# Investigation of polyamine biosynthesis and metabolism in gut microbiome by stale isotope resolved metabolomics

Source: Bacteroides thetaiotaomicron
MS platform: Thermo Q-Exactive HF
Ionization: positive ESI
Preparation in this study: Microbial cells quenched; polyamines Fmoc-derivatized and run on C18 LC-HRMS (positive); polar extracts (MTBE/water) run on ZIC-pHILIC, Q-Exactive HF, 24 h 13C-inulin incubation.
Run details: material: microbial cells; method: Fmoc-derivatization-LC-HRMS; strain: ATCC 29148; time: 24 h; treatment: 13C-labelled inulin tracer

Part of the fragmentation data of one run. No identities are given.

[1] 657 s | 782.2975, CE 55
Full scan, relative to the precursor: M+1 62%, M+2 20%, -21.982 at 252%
strong (>30%): 178.0780 179.0859
medium (5-30%): 56.9657 180.0890 207.9949 273.0404 279.1799
weak (<5%): 57.0622 61.0114 74.0217 96.8790 165.0701 177.0711 184.0284 249.1687 353.0969 471.2361 749.9752

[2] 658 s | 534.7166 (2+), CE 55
strong (>30%): 178.0780 179.0859
medium (5-30%): 149.0276 167.0382 178.0543 180.0892 196.0648 241.0538 273.0438 344.1326
weak (<5%): 176.0387 179.0576 192.0335 210.0441 219.0807 222.0441 255.0334 259.0647

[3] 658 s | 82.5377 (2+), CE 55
strong (>30%): 56.0504 56.9657
medium (5-30%): 55.0551 58.5054 67.0425 67.5107 68.4664 71.0299 76.5159 80.0351 100.0249
weak (<5%): 65.8866 69.0362 70.0135 71.3400 82.5379 105.6363 118.0355

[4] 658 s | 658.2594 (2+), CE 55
strong (>30%): 178.0779 179.0859
medium (5-30%): 105.0704 180.0892 202.0389 229.0499 247.0604 252.0659 273.0400
weak (<5%): 183.0443 184.0285 185.0600 186.0441 203.0703 204.0546 211.0390 212.0233 255.0294

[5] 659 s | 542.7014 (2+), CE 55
strong (>30%): 178.0778 179.0858
medium (5-30%): 180.0890 194.0266 211.9768 342.0943
weak (<5%): 149.0050 165.0001 165.0701 165.9715 178.0547 180.9947 183.9821 192.9824 194.0489 239.0156 246.1275 313.0676

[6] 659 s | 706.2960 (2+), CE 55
strong (>30%): 178.0542 178.0779 179.0858
medium (5-30%): 149.0276 167.0381 180.0891 196.0647 241.0538 273.0435 344.1324
weak (<5%): 176.0385 179.0574 192.0333 219.0806 222.0437 255.0329 259.0644 345.1355

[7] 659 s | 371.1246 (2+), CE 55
strong (>30%): 178.0780 179.0863 180.0891
medium (5-30%): 57.0707 67.0551 69.0706 81.0706 84.0815 85.0847 95.0861 109.1016 181.0927 203.3584
weak (<5%): 83.0862 91.0549 165.0702 194.0492 212.0596

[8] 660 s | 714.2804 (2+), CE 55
strong (>30%): 178.0779 179.0858
medium (5-30%): 180.0891 194.0265 211.9769 239.0155 342.0942
weak (<5%): 149.0051 164.9999 165.0701 165.9714 178.0544 180.9948 183.9821 192.9823 256.0423 313.0676 343.0979

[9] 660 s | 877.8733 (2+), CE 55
strong (>30%): 178.0542 178.0779 179.0858
medium (5-30%): 149.0277 167.0382 180.0892 196.0647 241.0538 273.0435 344.1325
weak (<5%): 176.0384 179.0575 183.0331 192.0333 219.0806 222.0439 255.0328 345.1361

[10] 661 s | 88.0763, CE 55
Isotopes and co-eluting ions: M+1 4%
strong (>30%): 88.0763
weak (<5%): 61.0352 64.0238 65.8917 70.0659

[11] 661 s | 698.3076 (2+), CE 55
strong (>30%): 178.0780 179.0859
medium (5-30%): 162.0766 180.0883
weak (<5%): 151.0608 177.0708 203.1030

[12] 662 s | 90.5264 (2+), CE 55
strong (>30%): 87.0047 113.9642 115.9647 131.9747
medium (5-30%): 57.9357 65.0395 71.3811 72.9379 76.5159 88.0049 96.0099 97.0100 98.5128 108.9588 116.9724 117.9599 133.9747 154.9907

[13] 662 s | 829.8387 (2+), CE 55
strong (>30%): 178.0780 179.0860
medium (5-30%): 180.0892 202.0389 229.0500 247.0607 273.0404
weak (<5%): 185.0601 186.0442 201.0550 203.0710 204.0549 211.0397 212.0239 252.0658 255.0290 304.8810 433.1095

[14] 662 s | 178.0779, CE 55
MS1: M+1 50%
strong (>30%): 178.0777
weak (<5%): 152.0621 176.0623

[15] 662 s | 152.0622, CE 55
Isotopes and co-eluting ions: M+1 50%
strong (>30%): 152.0623
medium (5-30%): 67.0551 70.9427 81.0706 91.0548 95.0863 100.0250 105.0038 110.0720 111.0799 111.9691
weak (<5%): 65.9034 97.0655 98.0719 120.0262

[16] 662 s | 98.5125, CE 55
strong (>30%): 56.9431 56.9656 72.9380
medium (5-30%): 57.0455 57.9356 67.0848 70.0660 79.0932 81.0707 85.1206

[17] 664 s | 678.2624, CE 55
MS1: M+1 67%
strong (>30%): 178.0779 179.0858
medium (5-30%): 72.0815 120.0118 180.0891
weak (<5%): 74.0066 76.0223 98.0606 115.0870

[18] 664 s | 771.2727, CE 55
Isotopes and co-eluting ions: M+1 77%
strong (>30%): 84.9604 178.0780 179.0859 241.0538 273.0436
medium (5-30%): 56.9656 102.9708 180.0891 223.0430 253.0538 255.0331 259.0645 264.0699 271.0644 281.0487 291.0544 296.0599 299.0601

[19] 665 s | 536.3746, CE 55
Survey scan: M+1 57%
strong (>30%): 178.0779 179.0864 180.0894
medium (5-30%): 56.9657 149.0276 167.0382 178.0542 241.0537 273.0435
weak (<5%): 168.0415 176.0384 179.0582 181.0932 182.0473 196.0646 242.0570 255.0331 274.0464

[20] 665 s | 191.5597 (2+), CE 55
strong (>30%): 178.0780 179.0861
medium (5-30%): 56.9656 84.0815 91.0550 105.0704 149.0276 165.0702 167.0382 169.0173 169.0650 176.0384 178.0542 180.0892 187.0278 196.0648
weak (<5%): 189.0703 203.8510

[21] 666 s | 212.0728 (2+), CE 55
strong (>30%): 178.0779 179.0859
medium (5-30%): 56.9656 149.0276 167.0382 169.0173 178.0542 180.0892 196.0647
weak (<5%): 105.0703 151.0069 168.0415 176.0386 183.0335 185.0487 187.0280 192.0334 210.0439

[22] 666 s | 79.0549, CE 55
strong (>30%): 79.0549
medium (5-30%): 51.0238 53.0395 77.0392
weak (<5%): 53.0030 55.7866 56.9657 59.0586 65.6224 65.7576 68.2727 68.3456 68.3621 68.4876 70.3558 72.9380 74.1587 75.4579

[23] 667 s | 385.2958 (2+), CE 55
strong (>30%): 81.0706 102.0919 120.0578 123.1172 179.0859 311.2943
medium (5-30%): 57.0708 63.0005 80.0269 84.0815 95.0861 121.0612 122.0549 178.0781 180.0890 304.8771 310.3107 368.3541

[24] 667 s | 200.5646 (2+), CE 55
strong (>30%): 178.0779 179.0862
medium (5-30%): 55.1617 68.5543 74.4299 84.2120 91.0548 105.0704 131.9745 149.0051 149.9853 165.0003 165.0701 180.0896 180.9947 208.9729 304.8670
weak (<5%): 88.4839

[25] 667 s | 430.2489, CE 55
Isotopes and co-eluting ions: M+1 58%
strong (>30%): 178.0779 179.0859
medium (5-30%): 180.0894 191.1544
weak (<5%): 60.0565 60.9849 81.0708 91.0549 91.0580 95.0862 99.0446 124.0710 133.1014 135.0918 136.0998 139.9086 181.0926 211.9469

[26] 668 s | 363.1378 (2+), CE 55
strong (>30%): 178.0779 179.0859
medium (5-30%): 56.9656 149.0275 167.0381 178.0541 180.0890 196.0646 241.0536 255.0331 273.0436
weak (<5%): 176.0387 183.0334 192.0336 203.7769 223.0440 259.0652 344.1335

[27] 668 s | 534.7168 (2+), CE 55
strong (>30%): 178.0779 179.0858
medium (5-30%): 149.0276 167.0381 178.0541 180.0891 196.0648 241.0538 273.0436 344.1325
weak (<5%): 176.0387 183.0332 192.0334 222.0441 255.0328 259.0643 291.0544 345.1360

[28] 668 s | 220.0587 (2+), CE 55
strong (>30%): 178.0778 179.0859
medium (5-30%): 91.0548 105.0704 149.0051 165.0000 165.0702 180.0890 180.9948 192.0334 194.0264 203.1434
weak (<5%): 121.1014 148.0080 164.0710 166.9790 204.5990 210.0443

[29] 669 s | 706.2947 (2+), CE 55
strong (>30%): 178.0778 179.0858
medium (5-30%): 149.0275 167.0381 178.0541 180.0890 196.0647 241.0537 273.0435 344.1324
weak (<5%): 176.0385 183.0333 192.0333 219.0804 222.0440 255.0328 259.0644 345.1355

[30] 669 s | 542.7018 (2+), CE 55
strong (>30%): 178.0779 179.0858
medium (5-30%): 180.0891 194.0265 211.9768 342.0943
weak (<5%): 91.0549 149.0051 164.9999 165.0701 165.9715 180.9949 183.9821 192.9824 194.0488 239.0154 256.0420 313.0675
